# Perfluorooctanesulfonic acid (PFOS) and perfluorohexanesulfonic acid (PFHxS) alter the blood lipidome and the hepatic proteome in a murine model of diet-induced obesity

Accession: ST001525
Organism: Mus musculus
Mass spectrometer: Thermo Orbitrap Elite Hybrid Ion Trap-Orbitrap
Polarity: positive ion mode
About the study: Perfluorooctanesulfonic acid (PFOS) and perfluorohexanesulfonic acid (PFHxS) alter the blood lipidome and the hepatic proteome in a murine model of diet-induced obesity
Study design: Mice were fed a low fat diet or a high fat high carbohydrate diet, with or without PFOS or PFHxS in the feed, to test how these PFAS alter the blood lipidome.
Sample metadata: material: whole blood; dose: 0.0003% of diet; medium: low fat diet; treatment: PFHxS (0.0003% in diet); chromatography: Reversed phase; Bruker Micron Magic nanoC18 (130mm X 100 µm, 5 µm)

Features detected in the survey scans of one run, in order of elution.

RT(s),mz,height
1971,441.210,1.1e3
1971,655.884,8.2e2
1971,771.472,7.7e2
1971,712.907,6.6e2
1973,636.902,1.1e3
1973,633.369,9.5e2
1973,735.444,6.7e2
1974,675.379,1.5e3
1974,647.391,9.5e2
1974,483.353,8.7e2
1974,749.459,8.1e2
1974,713.933,6.9e2
1976,578.126,3.0e3
1976,666.925,1.9e3
1976,745.440,1.8e3
1976,692.406,1.3e3
1976,500.379,1.1e3
1976,591.358,1.0e3
1976,699.409,1.0e3
1976,753.953,9.2e2
1976,449.149,8.1e2
1976,635.385,8.1e2
1976,661.409,8.1e2
1976,721.422,8.0e2
1976,453.209,6.7e2
1976,790.492,6.5e2
1979,615.139,2.7e3
1979,608.355,1.4e3
1979,655.382,1.4e3
1979,677.396,1.2e3
1979,719.405,1.2e3
1979,648.380,1.1e3
1979,618.340,9.1e2
1979,703.443,6.7e2
1980,611.184,1.2e4
1980,505.335,2.8e3
1980,736.432,1.2e3
1980,617.137,9.0e2
1980,678.419,8.3e2
1980,625.247,7.3e2
1980,613.341,6.7e2
1980,649.242,6.5e2
1980,597.133,6.4e2
1984,664.197,7.0e3
1984,440.088,3.5e3
1984,613.180,2.7e3
1984,462.070,1.6e3
1984,710.952,1.6e3
1984,732.965,1.4e3
1984,655.903,1.1e3
1984,652.395,9.2e2
1984,623.402,7.3e2
1988,658.413,2.5e3
1988,702.438,1.9e3
1988,680.927,1.7e3
1988,419.181,1.1e3
1988,719.466,1.1e3
1988,754.978,1.1e3
1988,570.244,1.0e3
1988,725.468,9.6e2
1988,417.040,9.5e2
1988,632.356,8.4e2
1988,780.458,6.9e2
1988,507.066,6.4e2
1991,541.120,1.0e4
1991,399.199,2.2e3
1991,669.404,1.3e3
1991,667.427,1.3e3
1991,746.465,1.2e3
1991,763.432,9.6e2
1991,625.378,9.5e2
1991,587.327,8.0e2
1991,697.453,7.4e2
1996,612.180,7.7e3
1996,506.104,3.5e3
1996,594.339,3.4e3
1996,592.324,1.9e3
1996,724.451,1.6e3
1996,830.545,1.5e3
1996,550.217,1.1e3
1996,616.324,8.8e2
1996,681.443,7.8e2
1996,481.064,6.8e2
2000,644.912,1.7e3
2000,713.430,1.3e3
2000,437.214,9.0e2
2000,553.333,8.1e2
2003,469.098,1.0e4
2003,574.313,1.4e3
2003,479.261,1.1e3
2003,401.215,8.7e2
2003,696.421,8.6e2
2006,441.071,2.7e3
2006,688.939,1.6e3
2006,491.085,1.2e3
2006,711.453,1.2e3
2006,607.115,8.2e2
2006,874.573,8.0e2
2006,598.312,7.9e2
2008,357.072,1.3e4
